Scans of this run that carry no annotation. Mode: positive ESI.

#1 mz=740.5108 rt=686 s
740.5084 999
737.5041 67
721.4973 42
721.1619 71
720.8323 62
679.4609 46
621.4173 50
607.4022 37
525.3563 39
518.3444 48
505.3358 39
496.3326 51
491.3198 39
489.8275 38
489.3251 52
467.3144 48
460.3020 56
447.2955 62
438.2912 42
433.2811 38
431.2844 55
409.2708 52
402.2633 48
389.2531 45
380.2489 40
157.1285 41
117.0980 78
99.0881 40

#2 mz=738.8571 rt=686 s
736.5012 621
736.1754 938
735.8374 999
735.5032 985
723.4882 429
721.1633 486
720.8251 406
679.4625 450
665.4473 391
621.4181 525
607.4046 364
563.3739 407
525.3553 448
518.3450 449
489.3232 456
467.3128 499
460.3028 425
447.2976 439
438.2899 466
431.2803 594
409.2720 401
402.2600 421
389.2531 478
380.2468 400
373.2439 367
175.1385 475
157.1289 416
117.0982 531

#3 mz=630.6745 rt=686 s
630.6752 999
621.4157 58
595.3528 27
583.3869 32
554.3760 34
547.3668 35
525.8521 31
525.3498 46
518.3419 29
512.3276 47
497.3292 29
496.8329 36
496.3337 58
489.3225 41
467.8072 30
467.3128 50
447.2991 32
438.2934 42
431.2857 31
425.2585 52
409.2683 48
380.2510 30
374.2342 28
226.9552 46
158.9711 44
117.0983 29

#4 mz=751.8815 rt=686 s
737.5046 626
706.4863 570
706.1506 515
679.4608 518
651.4287 566
621.4188 512
569.3801 648
540.3608 666
511.3363 999
505.3347 633
496.3324 680
482.3167 965
467.3118 728
460.3038 526
453.7966 615
453.2969 922
447.2948 749
438.2912 820
424.2758 979
419.2629 516
409.2686 705
395.2562 511
380.2488 509
366.2333 503
361.2225 591
175.1385 699
157.1290 560
117.0977 875

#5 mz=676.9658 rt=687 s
676.9656 651
675.4537 548
675.2009 442
674.9518 911
674.6989 999
674.4457 566
591.3888 409
584.3822 383
555.3664 475
554.3748 527
525.8502 356
525.3514 346
519.3406 341
505.3329 442
490.3112 452
468.3083 407
467.3122 534
446.2817 369
439.2829 516
438.2888 415
410.2581 342
409.2723 519
403.2511 346
388.2422 349
352.2163 436
157.1297 349
117.0968 505
99.0879 415

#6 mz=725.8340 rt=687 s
725.8340 999
722.4953 70
722.1672 52
707.4889 63
707.1564 137
706.8235 321
706.4883 600
706.1532 480
679.4607 99
621.4167 70
563.3764 51
525.3530 76
505.3368 81
496.8334 48
496.3333 87
467.8126 65
467.3141 116
447.2941 87
438.7952 65
438.2927 102
409.7719 49
409.2704 102
389.2549 81
380.2513 64
175.1386 65
157.1289 49
117.0989 53
87.0526 53

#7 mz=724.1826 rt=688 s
722.4982 74
722.2391 55
722.1689 127
721.8328 347
721.4972 717
721.1635 999
720.8287 707
707.1576 47
706.8237 151
706.4899 333
706.1534 317
679.4590 91
621.4218 53
563.3788 47
554.3730 49
525.8560 52
525.3549 65
505.3383 69
496.3338 91
467.8162 53
467.3147 75
447.2958 73
438.2923 74
409.2714 70
389.2554 80
380.2505 47
175.1384 65
117.0980 99

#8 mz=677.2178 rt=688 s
677.2141 999
675.4536 625
674.9514 400
674.6991 733
674.4542 563
613.4142 342
584.3867 368
583.3964 292
555.3641 543
554.3734 483
526.3456 289
525.3511 524
519.3311 273
505.3307 476
497.3224 483
475.3086 499
468.3036 299
467.3113 418
447.2952 338
439.2846 293
438.2921 494
417.2660 331
410.2626 526
388.2529 340
175.1380 445
133.0927 466
117.0988 541

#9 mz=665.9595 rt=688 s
665.9568 685
664.4439 335
664.2067 315
663.9446 859
663.6968 999
663.4427 593
591.3975 222
583.8989 216
562.3723 296
554.3771 325
533.3527 214
525.3529 387
505.3410 267
496.3323 239
475.8115 216
468.3048 210
447.2933 213
446.2854 233
439.2828 207
438.2912 249
417.2674 328
409.2735 321
388.2414 210
380.2491 216
226.9554 445
175.1397 223
133.0946 245
117.0980 342

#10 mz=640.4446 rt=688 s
638.4187 583
592.8831 728
592.3889 624
583.3829 697
576.3870 546
563.3655 661
554.8796 671
554.3712 640
547.3727 713
525.3540 718
518.3504 541
505.3314 999
496.3314 911
477.3038 640
476.2982 640
467.8080 620
467.3173 682
460.3018 697
447.2869 828
439.2823 541
438.2924 718
431.7905 578
409.2733 879
389.2509 749
380.2512 620
349.1927 635
176.0700 588
89.0673 645

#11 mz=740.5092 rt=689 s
740.5117 999
737.5040 53
723.4891 43
679.4615 48
665.4485 40
563.3820 31
549.3634 30
547.3694 33
525.3525 38
518.3482 41
505.3398 43
496.3326 40
491.3246 34
489.3253 52
467.3145 50
460.3043 55
447.2967 52
438.2913 54
433.2801 43
431.2822 56
409.2712 57
402.2632 48
389.2547 33
380.2513 36
373.2427 34
175.1389 36
117.0980 42
99.0875 31

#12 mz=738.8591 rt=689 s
736.9945 532
736.7460 887
736.4988 642
723.4902 725
679.4648 917
621.4200 759
563.3793 544
549.3626 635
525.3561 746
518.3479 707
505.3391 682
496.3340 611
491.3219 647
489.3232 784
467.3118 761
460.3055 763
447.2972 846
438.2926 708
433.2791 750
431.2853 677
409.2712 760
402.2643 621
389.2559 629
380.2482 576
233.1799 586
175.1400 669
157.1285 655
117.0983 999

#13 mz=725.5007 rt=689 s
725.5005 999
721.8345 66
707.1593 52
706.8223 119
706.4894 200
706.1551 205
679.4638 105
621.4237 85
583.3960 41
563.3793 87
554.3782 47
525.3533 73
505.3378 82
496.8380 47
496.3340 103
467.8141 66
467.3130 108
447.2960 87
438.7943 61
438.2901 114
409.2702 82
389.2558 72
380.2488 66
371.2446 45
351.2285 40
233.1804 41
175.1389 66
117.0981 67

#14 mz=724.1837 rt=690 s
722.1687 168
721.8370 333
721.4963 810
721.1650 999
720.8294 714
706.8249 176
706.4894 467
706.1550 454
679.4615 256
621.4200 229
583.3972 115
563.3802 235
554.3781 136
525.3548 202
505.3394 257
496.3321 287
467.8152 135
467.3125 329
447.2973 316
438.7941 146
438.2918 312
409.7739 117
409.2716 291
389.2541 233
380.2505 189
186.1296 121
175.1389 171
117.0981 239

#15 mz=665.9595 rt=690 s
665.9625 999
664.1949 313
663.9431 520
663.6969 576
663.4448 699
621.4243 259
591.3892 259
583.3970 415
554.3772 350
533.3524 340
525.3557 365
505.3325 324
504.3281 337
496.3352 309
475.3113 291
467.3146 386
447.2934 312
446.2867 296
439.2869 287
438.2910 313
409.2702 269
405.2478 262
403.2526 259
388.2514 250
226.9576 503
175.1394 531
117.0986 310
87.0526 323

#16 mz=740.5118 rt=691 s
740.5112 999
737.5048 50
723.4890 40
679.4623 40
665.4459 41
621.4213 37
563.3788 35
549.3637 33
547.3665 35
525.3545 37
518.3479 34
505.3366 42
496.3314 47
491.3224 35
489.3260 53
467.3139 53
460.3062 47
447.2961 50
438.2918 59
433.2800 43
431.2814 47
409.2716 47
402.2641 42
389.2550 34
380.2505 34
373.2426 34
175.1386 34
117.0979 44

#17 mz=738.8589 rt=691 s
736.9918 542
736.7432 585
736.4920 428
723.4897 664
679.4609 613
665.4471 546
621.4207 647
607.4039 523
563.3801 504
549.3640 487
525.3531 501
518.3481 611
505.3352 553
496.3318 517
491.3217 535
489.3251 691
467.3127 747
460.3031 714
447.2981 677
438.2928 547
433.2830 472
431.2833 684
409.2706 644
402.2625 499
375.2416 450
373.2410 460
175.1390 609
117.0977 999

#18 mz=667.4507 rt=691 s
667.4494 999
663.9432 56
641.4316 53
591.3912 82
562.3719 59
554.3726 60
548.3545 54
541.3526 53
540.3565 57
533.3549 78
525.3558 55
511.3422 57
504.3310 55
496.3354 64
482.3173 62
468.3086 54
467.3135 93
447.2967 74
446.2885 56
438.2914 80
424.2780 64
409.2711 74
388.2500 59
380.2545 63
226.9562 99
158.9709 58
117.0981 97
87.0515 76

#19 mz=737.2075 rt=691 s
735.5024 457
723.4875 579
679.4634 631
665.4428 542
621.4180 500
563.3795 501
554.3754 472
547.3660 698
525.3539 570
518.3475 565
505.3391 612
496.3345 735
491.3209 549
489.8259 468
489.3258 786
467.3130 999
460.3061 858
447.2987 807
438.2933 854
433.2816 589
431.2839 992
409.2710 705
402.2646 506
389.2550 527
375.2392 434
373.2411 570
175.1388 703
117.0977 678

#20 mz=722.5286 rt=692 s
720.8303 972
679.4605 822
621.4192 673
612.4176 277
583.3984 334
563.3778 591
554.3752 572
525.8564 334
525.3549 714
505.3377 750
496.8353 418
496.3355 829
467.8136 543
467.3120 922
447.2960 842
438.7933 439
438.2913 999
409.7728 337
409.2710 815
389.2551 656
380.2504 620
371.2448 340
351.2284 359
233.1792 308
186.1297 370
175.1391 453
157.1296 273
117.0977 560

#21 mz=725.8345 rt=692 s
725.8350 999
706.4883 46
706.1528 41
680.4654 27
679.4619 71
621.4194 56
583.3948 30
563.3760 47
554.8742 30
554.3743 51
525.8549 36
525.3549 60
505.3383 66
496.8336 46
496.3324 79
467.8149 45
467.3133 91
447.2962 80
438.7938 41
438.2920 91
409.7707 34
409.2712 87
389.2545 54
380.2501 54
351.2290 37
186.1298 27
175.1386 41
117.0978 48

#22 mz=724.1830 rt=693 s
721.4988 539
721.1633 835
720.8284 514
706.4894 334
706.1551 365
680.4668 317
679.4622 967
621.4194 850
563.3771 677
554.3737 490
525.8560 349
525.3557 795
505.3373 768
496.8362 458
496.3338 761
467.8134 466
467.3133 939
447.2972 935
438.7938 443
438.2929 999
409.7718 415
409.2709 789
389.2537 654
380.2488 628
233.1792 384
186.1298 370
175.1389 493
117.0975 674

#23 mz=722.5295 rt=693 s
720.8296 481
679.4631 845
621.4206 677
583.3978 364
563.3780 674
554.8780 309
554.3748 477
525.8548 349
525.3542 701
505.3370 677
496.8380 368
496.3338 809
467.8148 508
467.3140 847
447.2954 824
438.7943 397
438.2917 999
409.7707 323
409.2707 784
389.2540 658
380.7519 282
380.2505 598
351.2294 311
313.2034 316
233.1798 303
175.1383 454
157.1100 345
117.0976 563

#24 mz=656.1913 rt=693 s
656.1916 999
653.1809 35
652.9391 64
652.6816 86
598.3976 43
555.3685 47
540.3576 62
533.3484 58
526.3526 48
525.3551 43
511.8357 40
511.3400 46
504.3293 44
497.8274 34
490.3181 43
489.3182 45
482.3181 47
468.3045 36
461.2934 49
453.2975 57
447.3002 37
446.2853 41
424.2764 45
395.2538 41
381.2397 34
366.2350 37
175.1395 39
87.0513 40

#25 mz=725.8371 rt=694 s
725.8368 999
680.4664 27
679.4641 74
621.4215 64
583.3978 31
563.3790 53
554.8807 30
554.3762 44
525.8562 32
525.3551 62
505.3382 60
496.8361 37
496.3347 77
467.8151 42
467.3131 88
447.2964 76
438.7939 37
438.2924 85
409.7740 32
409.2709 75
389.2541 54
380.2505 60
371.2448 27
351.2307 31
313.2030 27
186.1302 32
175.1393 40
117.0983 55

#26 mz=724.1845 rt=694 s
721.1656 342
680.4685 326
679.4634 821
621.4212 736
583.3970 294
563.3801 650
554.3754 425
525.8572 353
525.3554 582
505.3371 763
496.8353 409
496.3344 834
467.8156 534
467.3133 940
447.2975 880
438.7950 439
438.2922 999
409.7745 339
409.2719 675
389.2547 668
380.2523 657
371.2450 298
351.2305 359
313.2028 301
233.1794 338
186.1302 402
175.1386 542
117.0978 643

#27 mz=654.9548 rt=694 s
653.4418 337
653.1866 319
652.9376 799
652.6891 999
652.4339 764
652.1974 385
651.4459 402
627.4210 334
563.3741 300
554.8700 321
540.3561 439
525.3612 330
511.3392 447
497.3257 413
496.3334 370
490.3155 353
489.8271 364
489.3253 423
482.8201 340
482.3197 449
467.8190 327
453.2991 440
439.2868 463
424.2775 377
417.2716 306
395.2538 568
233.1781 415
117.0969 373

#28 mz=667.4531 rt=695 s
667.4509 999
612.4188 67
583.3940 66
563.3777 67
562.3729 56
554.3715 82
533.3500 65
525.8484 54
525.3516 119
505.3304 51
504.3336 81
496.3313 81
489.3293 78
482.3166 50
477.3102 49
467.3133 78
447.2954 49
446.2940 53
438.2893 130
417.2698 64
409.2726 76
403.2574 53
402.2641 66
389.2518 70
380.2526 62
226.9547 105

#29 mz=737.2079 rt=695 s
723.4882 738
679.4639 722
665.4422 611
621.4203 756
607.4019 584
563.3796 569
554.3774 508
547.3653 564
525.3548 779
518.3481 790
505.3365 654
496.3323 874
491.3249 604
489.3245 865
467.3135 913
460.3025 999
447.2978 726
438.2927 982
433.2819 815
431.2841 859
409.2724 955
402.2622 717
389.2534 534
380.2506 493
375.2383 536
175.1390 700
117.0979 966
99.0877 482

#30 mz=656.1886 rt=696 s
656.1906 999
654.4263 26
652.9352 34
652.6875 39
612.4175 26
576.3934 27
569.3774 26
563.3766 26
554.3733 32
547.3643 34
540.3681 29
526.3488 34
519.3417 27
518.3510 27
511.3417 39
505.3272 55
496.3360 39
482.3189 29
467.3145 34
460.3037 29
438.2886 28
431.2797 36
425.2721 26
424.2708 27
395.2554 27
389.2546 37
117.0973 40
99.0880 31

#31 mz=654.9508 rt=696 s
652.9410 457
652.6937 638
652.4396 758
651.4335 999
623.4025 502
554.3732 527
540.3546 500
533.3508 527
519.3419 723
511.3380 602
497.3204 590
496.3293 477
490.3189 492
489.3238 539
467.3079 819
447.2915 590
439.2820 668
438.2903 833
424.7746 464
424.2746 678
419.2621 582
395.2527 522
389.2463 670
380.2516 494
374.2313 454
366.2344 457
175.1376 745
117.0970 836

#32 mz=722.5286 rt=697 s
679.4587 742
621.4178 676
583.3914 329
563.3766 624
554.8735 314
554.3710 457
525.8530 322
525.3530 635
505.3337 687
496.8320 424
496.3297 876
467.8120 509
467.3112 882
447.2935 810
438.7920 425
438.2892 999
409.7706 325
409.2681 765
389.2527 662
380.7505 248
380.2480 526
371.2422 257
351.2278 279
313.2011 268
233.1785 255
186.1292 396
175.1373 389
117.0971 500

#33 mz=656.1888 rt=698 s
656.1890 999
653.1852 34
569.3873 31
555.3625 40
554.8764 30
554.3734 31
548.3540 37
541.3514 29
540.3609 35
525.3441 46
518.3401 43
511.8334 32
496.3318 38
490.3125 34
489.3185 32
482.3181 53
468.3019 29
467.3046 54
453.8004 29
431.2852 31
424.2730 39
409.2700 30
402.2585 29
395.2533 32
389.2486 47
380.2534 29
175.1380 31
87.0519 52

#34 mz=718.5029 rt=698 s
715.2292 429
714.9763 413
679.4582 736
621.4172 767
583.3926 325
563.3772 693
554.3716 444
525.3522 668
505.3338 965
496.8313 329
496.3308 776
467.8141 315
467.3105 931
447.2940 999
438.7906 313
438.2896 856
409.7710 309
409.2693 778
389.2526 840
380.2485 528
351.2285 321
313.2032 308
233.1786 366
186.1294 483
175.1376 618
157.1275 368
117.0970 799
108.0924 277

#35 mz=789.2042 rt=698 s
789.2048 999
753.4915 34
740.8444 29
740.5067 34
740.1719 28
737.5018 32
725.8314 30
679.4601 30
621.4176 32
563.3749 38
562.3681 33
533.3468 36
525.3521 28
505.3374 28
504.3279 50
475.8122 29
475.3079 33
467.3105 35
447.2948 26
446.2890 45
438.2921 37
417.2644 25
186.1314 26
175.1375 36
157.1267 30
117.0970 38
99.0873 34
87.0522 27

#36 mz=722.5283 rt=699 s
680.4623 284
679.4592 813
621.4181 735
583.8961 239
583.3924 359
563.3775 585
554.8751 298
554.3730 548
525.8539 322
525.3533 724
505.3359 715
496.8332 499
496.3317 874
467.8143 471
467.3108 999
447.2948 841
438.7902 440
438.2891 969
409.7715 325
409.2688 802
389.2535 681
380.2483 562
371.2444 286
351.2279 294
313.2017 282
186.1293 347
175.1380 386
117.0973 589

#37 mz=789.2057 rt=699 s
789.2064 999
740.5126 34
740.1755 32
737.5080 32
725.8306 28
679.4585 32
591.3928 35
563.3746 29
562.3694 33
533.3501 37
505.3347 35
504.3278 42
475.3067 45
467.3097 40
463.2878 30
447.2958 35
446.2863 37
438.2929 32
417.2677 54
409.2690 51
389.2509 30
388.2469 27
380.2487 32
175.1376 41
157.1288 35
117.0977 45
115.0815 31
99.0871 37

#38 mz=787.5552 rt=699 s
786.0186 562
785.5142 485
784.2054 463
753.5032 468
740.5115 448
737.5031 608
679.4611 422
621.4146 499
563.3727 408
562.3715 680
533.3497 525
504.3317 720
475.3080 456
467.3080 800
447.2949 648
446.2858 568
438.2890 635
417.2696 485
409.2686 541
405.2449 446
389.2551 442
388.2469 465
233.1788 479
186.1301 559
175.1388 861
157.1281 524
117.0976 999
99.0875 421

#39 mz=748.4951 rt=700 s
745.8453 79
745.5095 148
745.1758 192
744.8411 153
744.4998 30
727.1689 60
726.8351 176
726.5034 369
726.1666 737
725.8333 999
725.4978 900

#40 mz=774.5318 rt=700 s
774.5318 999
767.5118 33
737.4989 44
726.5017 50
726.1693 98
725.8341 146
725.4966 99
679.4606 32
621.4210 37
569.8795 32
554.3755 31
540.3582 40
525.3547 35
511.3355 39
505.3349 34
496.3323 56
482.3177 39
467.3081 44
453.2970 56
447.2972 43
438.2913 67
424.7765 38
424.2765 46
409.7717 31
409.2675 52
395.2549 34
157.1283 30
117.0969 58

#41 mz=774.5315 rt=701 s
774.5321 999
767.5067 35
737.5044 39
726.5022 31
726.1714 81
725.8355 135
725.4990 103
679.4661 30
651.4271 29
540.3586 34
511.3376 41
496.3341 41
482.8172 34
482.3163 53
467.8106 33
467.3119 38
453.2963 48
447.2959 36
438.7879 34
438.2922 46
424.2762 42
419.2638 30
409.2688 41
380.2481 30
366.2327 30
175.1372 42
157.1273 33
117.0975 32

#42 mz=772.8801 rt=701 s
769.8665 367
767.5154 274
737.5021 283
726.5017 333
726.1658 618
725.8342 999
725.4977 973
709.4703 329
679.4608 301
651.4256 301
593.3903 300
563.3751 266
540.3583 524
511.3380 411
505.3347 354
496.3321 370
482.8178 280
467.3100 377
453.2961 411
447.2917 321
438.2906 297
424.2752 427
409.2689 277
395.2510 287
389.2543 289
175.1374 454
157.1271 284
117.0973 608

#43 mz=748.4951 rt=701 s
746.5126 38
746.1844 32
745.8497 119
745.5142 182
745.1774 324
744.8407 206
744.5009 45
727.1680 46
726.8361 132
726.5010 342
726.1669 709
725.8331 999
725.4991 939

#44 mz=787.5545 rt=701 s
786.0108 520
785.5149 558
784.2007 491
753.5062 601
740.5067 643
725.5040 627
695.4528 574
679.4617 684
637.4237 522
621.4127 521
563.3750 605
562.3741 589
533.3480 718
525.3516 485
505.3344 717
504.3296 502
475.3109 661
467.3119 704
447.2949 959
417.2672 661
409.2729 597
389.2549 602
388.2437 517
380.2502 623
175.1384 777
157.1265 500
117.0969 999
99.0881 487

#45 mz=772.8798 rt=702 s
767.5167 336
737.5024 399
726.1682 677
725.8339 999
725.4980 774
709.4719 388
679.4628 380
621.4237 337
598.4020 326
525.3510 357
511.3379 481
496.3342 460
482.3177 467
467.3136 438
453.2979 481
447.2944 326
438.2916 498
424.2766 399
419.2643 331
409.2692 413
395.2545 466
233.1779 330
226.9562 349
186.1292 332
175.1393 433
157.1289 378
117.0976 674
99.0872 386

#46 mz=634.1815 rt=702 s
634.1802 999
632.4108 62
631.4126 116
630.6728 27
598.3958 28
554.3744 37
548.3561 29
525.3517 48
518.3470 34
511.3402 27
497.3155 34
496.3360 31
482.3158 32
475.3087 28
453.2954 31
453.2697 29
446.2993 28
431.2776 35
409.2763 40
402.2600 34
395.2550 28
362.9268 30
226.9571 328
158.9699 151
157.1285 30
115.0829 35
90.9842 35
87.0512 37

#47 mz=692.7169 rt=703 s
692.7147 999
690.4632 64
689.9628 61
689.7059 105
689.4601 210
689.2136 313
679.4523 61
641.4394 60
621.4118 75
584.3867 57
583.3906 56
554.3690 65
525.8557 73
511.3413 54
497.3312 60
496.3336 54
490.3115 57
482.3187 55
468.2970 58
467.3072 58
439.2852 77
438.2942 99
409.2723 72
389.2598 54
157.1292 76
133.0925 55
117.0969 68
87.0522 61

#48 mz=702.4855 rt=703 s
702.4850 588
700.9635 322
700.4702 382
700.2225 775
699.9641 498
699.4531 680
698.9513 484
681.9620 316
621.4138 333
598.3977 306
583.3925 308
554.3765 475
540.3635 391
525.8584 325
525.3478 306
497.3203 348
496.8334 319
496.3326 365
490.8223 304
467.3110 466
447.2928 474
438.2905 486
409.2691 374
389.2512 390
226.9563 999
175.1377 793
157.1295 357
117.0976 477

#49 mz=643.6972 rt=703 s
641.9348 262
641.4274 523
640.9087 453
640.4102 999
621.4264 171
607.4042 170
554.8749 185
554.3701 345
547.8753 167
518.3462 228
496.8270 240
496.3302 315
491.3221 164
489.3291 201
482.3240 166
468.3006 165
467.8142 212
467.3164 282
461.3047 211
460.3086 245
439.2917 176
438.2937 294
431.2823 218
409.2717 219
402.2642 169
389.2561 283
133.0926 223
117.0973 240

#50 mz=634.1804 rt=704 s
634.1811 999
632.4167 58
631.4133 81
631.1705 23
583.3905 26
554.8707 28
554.3811 23
547.8648 21
540.3578 25
525.3421 21
511.3362 38
496.8366 21
496.3320 48
468.3029 34
447.2961 29
424.2720 29
410.2645 34
409.7746 22
409.2777 26
405.2459 28
395.2570 27
389.2538 24
351.2314 24
233.1783 22
226.9557 165
158.9712 85
117.0973 21
90.9855 37

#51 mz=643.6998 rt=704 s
641.9366 348
641.4206 683
640.9160 754
640.4128 999
621.4271 227
583.3954 248
570.3752 267
554.3733 230
547.3588 224
533.3561 236
525.8615 205
525.3563 472
518.8473 216
512.3308 227
496.3372 257
489.3248 232
467.3175 455
460.3038 380
454.2907 207
438.2953 303
409.2687 379
389.2520 251
380.2476 243
373.2422 203
313.2026 209
175.1395 262
133.0950 249
117.0977 336

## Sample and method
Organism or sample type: Mus musculus
Acquired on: impact
Infection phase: post
Treatment: Trypanosoma cruzi infection (CL+Luc)
Extract: 50% methanol
Method: LC-MS C18 positive ESI, maXis Impact
Material: feces
Health: Chagas disease (infected)
Time: day 90 post-infection
Latitude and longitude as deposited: 32.84 N, 117.26 W
